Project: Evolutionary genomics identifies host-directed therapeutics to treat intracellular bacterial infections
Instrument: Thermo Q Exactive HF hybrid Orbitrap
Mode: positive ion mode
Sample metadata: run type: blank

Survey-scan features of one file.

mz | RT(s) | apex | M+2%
214.1435 | 670 | 2.3e5 | -
196.1799 | 670 | 2.1e5 | -
110.0200 | 671 | 7.8e4 | -
214.0333 | 671 | 3.6e5 | -
88.1121 | 671 | 2.3e5 | -
214.0989 | 672 | 1.3e6 | -
231.1265 | 672 | 1.5e5 | -
841.8664 | 672 | 1.5e5 | -
841.7814 | 672 | 1.1e5 | -
214.1469 | 672 | 3.9e5 | -
214.0282 | 672 | 2.1e5 | -
842.0319 | 672 | 1.0e5 | -
233.1215 | 673 | 1.1e5 | -
74.0964 | 673 | 1.1e6 | -
842.1158 | 673 | 1.5e5 | -
214.0294 | 674 | 3.2e5 | -
232.1144 | 674 | 1.4e5 | -
233.1215 | 674 | 1.2e5 | -
61.0398 | 674 | 1.3e6 | -
93.0738 | 674 | 8.4e5 | -
220.8911 | 674 | 8.8e4 | -
313.8887 | 674 | 8.0e4 | -
186.1849 | 674 | 7.4e4 | -
74.0600 | 675 | 7.7e5 | -
235.1689 | 676 | 1.0e5 | -
217.0976 | 676 | 8.9e4 | -
61.0398 | 676 | 1.3e6 | -
74.0964 | 676 | 1.1e6 | -
844.4187 | 676 | 1.4e5 | -
76.0393 | 676 | 8.0e4 | -
214.0388 | 676 | 9.5e4 | -
142.0036 | 677 | 2.3e5 | -
233.1218 | 677 | 1.3e5 | -
214.1188 | 678 | 1.0e5 | -
235.1688 | 679 | 9.3e4 | -
214.1501 | 679 | 2.6e5 | -
142.0037 | 679 | 2.2e5 | -
214.0587 | 679 | 1.5e5 | -
214.0668 | 680 | 1.8e5 | -
214.1153 | 680 | 1.6e5 | -
841.8666 | 680 | 1.1e5 | -
563.8319 | 681 | 9.0e4 | -
197.1673 | 681 | 1.0e5 | -
235.1535 | 681 | 9.4e4 | -
214.0700 | 681 | 2.7e5 | -
196.1801 | 681 | 1.9e5 | -
231.1296 | 681 | 1.4e5 | -
388.3418 | 682 | 8.8e4 | -
62.0602 | 682 | 7.5e4 | -
214.0302 | 682 | 3.7e5 | -
228.1048 | 682 | 9.4e4 | -
271.9163 | 683 | 8.8e4 | -
218.1535 | 683 | 8.0e4 | -
228.2317 | 683 | 7.7e4 | -
214.1487 | 684 | 3.1e5 | -
136.0756 | 684 | 8.3e4 | -
135.1015 | 685 | 8.8e5 | -
214.0799 | 686 | 1.1e6 | -
210.1703 | 686 | 1.1e5 | -
77.0390 | 686 | 6.8e5 | -
84.0808 | 686 | 1.9e5 | -
214.0634 | 686 | 1.6e5 | -
204.2264 | 686 | 1.6e5 | -
344.0345 | 686 | 1.0e5 | -
169.1223 | 686 | 8.9e4 | -
305.2512 | 686 | 8.9e4 | -
223.0539 | 686 | 8.2e4 | -
214.1456 | 686 | 3.9e5 | -
139.9632 | 686 | 1.4e5 | -
196.1791 | 687 | 1.8e5 | -
462.1462 | 687 | 7.9e4 | -
74.0600 | 687 | 8.5e5 | -
186.1488 | 687 | 7.5e4 | -
197.1675 | 688 | 1.1e5 | -
196.1589 | 688 | 2.1e5 | -
135.0552 | 688 | 1.0e5 | -
233.1217 | 689 | 1.4e5 | -
214.1193 | 690 | 1.1e5 | -
842.1167 | 690 | 1.1e5 | -
228.1048 | 690 | 8.4e4 | -
195.9933 | 690 | 7.7e4 | -
74.0964 | 691 | 1.1e6 | -
111.1168 | 691 | 8.9e4 | -
139.9878 | 691 | 8.5e4 | -
114.0913 | 691 | 1.1e6 | -
841.8678 | 692 | 1.8e5 | -
231.1025 | 692 | 1.4e5 | -
842.0334 | 692 | 1.1e5 | -
231.1297 | 693 | 1.6e5 | -
74.0600 | 693 | 8.5e5 | -
77.0390 | 693 | 7.5e5 | -
86.0600 | 693 | 2.9e5 | -
215.1048 | 693 | 1.3e5 | -
250.9997 | 693 | 9.4e4 | -
93.6019 | 694 | 1.1e5 | -
214.1220 | 694 | 9.1e4 | -
213.0770 | 694 | 8.4e4 | -
203.2230 | 694 | 1.0e6 | -
196.1832 | 694 | 8.0e4 | -
74.0964 | 695 | 1.1e6 | -
243.0738 | 695 | 8.1e4 | -
111.0553 | 696 | 2.1e5 | -
220.8911 | 696 | 7.9e4 | -
214.0799 | 696 | 1.3e6 | -
214.1443 | 696 | 3.8e5 | -
231.1025 | 696 | 1.4e5 | -
74.0600 | 697 | 9.1e5 | -
93.0738 | 697 | 7.8e5 | -
287.2216 | 697 | 1.6e5 | -
371.3153 | 697 | 8.7e4 | -
102.1151 | 698 | 1.8e5 | -
233.1217 | 698 | 1.3e5 | -
120.0556 | 698 | 8.1e4 | -
214.1477 | 698 | 4.1e5 | -
214.0669 | 698 | 2.6e5 | -
217.0975 | 698 | 1.0e5 | -
214.0406 | 698 | 1.2e5 | -
215.1049 | 698 | 1.2e5 | -
109.1012 | 698 | 7.9e4 | -
84.0444 | 699 | 5.5e5 | -
78.0423 | 699 | 7.8e4 | -
74.0600 | 700 | 1.0e6 | -
196.1796 | 700 | 2.1e5 | -
136.1049 | 700 | 8.8e4 | -
186.9561 | 700 | 8.5e4 | -
274.1219 | 700 | 7.6e4 | -
114.0913 | 700 | 1.1e6 | -
214.0512 | 700 | 1.1e5 | -
197.1675 | 700 | 1.1e5 | -
339.8598 | 700 | 8.6e4 | -
841.6165 | 701 | 2.6e5 | -
214.1119 | 701 | 2.4e5 | -
285.9168 | 701 | 1.3e5 | -
462.1460 | 701 | 7.7e4 | -
228.1048 | 701 | 9.6e4 | -
271.9164 | 701 | 8.9e4 | -
214.0299 | 702 | 3.3e5 | -
195.9932 | 703 | 8.2e4 | -
74.0964 | 703 | 1.0e6 | -
214.0331 | 703 | 4.3e5 | -
214.1376 | 703 | 1.0e5 | -
304.8914 | 703 | 1.0e5 | -
139.9878 | 703 | 8.6e4 | -
777.1065 | 704 | 1.8e5 | -
205.0856 | 704 | 1.1e5 | -
214.0702 | 705 | 3.8e5 | -
216.0795 | 705 | 1.0e5 | -
93.6018 | 705 | 7.7e4 | -
841.8677 | 705 | 5.5e5 | -
223.0539 | 705 | 7.5e4 | -
841.7008 | 706 | 5.5e5 | -
777.2608 | 706 | 1.2e5 | -
305.8989 | 706 | 7.4e4 | -
74.0964 | 706 | 1.0e6 | -
131.9742 | 706 | 8.1e4 | -
214.0408 | 706 | 7.5e4 | -
142.9620 | 707 | 9.4e4 | -
243.0738 | 707 | 8.0e4 | -
214.1085 | 707 | 3.8e5 | -
231.1276 | 707 | 1.5e5 | -
841.7848 | 707 | 5.2e5 | -
841.6177 | 707 | 3.7e5 | -
196.1551 | 707 | 8.7e4 | -
842.2837 | 708 | 2.0e5 | -
777.3397 | 708 | 1.2e5 | -
214.0635 | 708 | 1.0e5 | -
841.5339 | 708 | 2.4e5 | -
74.0964 | 709 | 1.1e6 | -
140.9956 | 709 | 8.0e4 | -
841.6163 | 710 | 4.0e5 | -
842.3679 | 710 | 2.2e5 | -
846.3599 | 710 | 1.6e5 | -
231.1288 | 710 | 1.4e5 | -
214.1474 | 710 | 4.0e5 | -
84.0808 | 710 | 1.9e5 | -
228.1048 | 710 | 7.7e4 | -
196.1793 | 710 | 2.0e5 | -
842.2009 | 710 | 1.7e5 | -
841.9509 | 711 | 5.7e5 | -
186.1849 | 711 | 7.8e4 | -
247.9436 | 712 | 7.9e4 | -
74.0964 | 712 | 1.1e6 | -
214.1152 | 712 | 1.5e5 | -
214.0599 | 712 | 1.1e5 | -
777.2612 | 712 | 1.0e5 | -
213.0770 | 712 | 8.4e4 | -
842.0337 | 713 | 6.5e5 | -
328.0112 | 713 | 1.1e5 | -
536.1648 | 714 | 9.1e4 | -
214.0637 | 714 | 9.1e4 | -
228.2317 | 714 | 7.6e4 | -
91.0542 | 715 | 2.3e5 | -
846.5262 | 715 | 1.1e5 | -
229.1993 | 715 | 8.6e4 | -
224.0119 | 715 | 7.8e4 | -
93.0738 | 716 | 7.8e5 | -
74.0964 | 716 | 1.1e6 | -
231.1026 | 717 | 9.9e4 | -
150.0266 | 717 | 7.5e4 | -
196.2215 | 718 | 7.9e4 | -
233.1217 | 718 | 1.1e5 | -
214.1494 | 719 | 3.1e5 | -
813.3048 | 719 | 8.0e4 | -
231.1267 | 720 | 1.1e5 | -
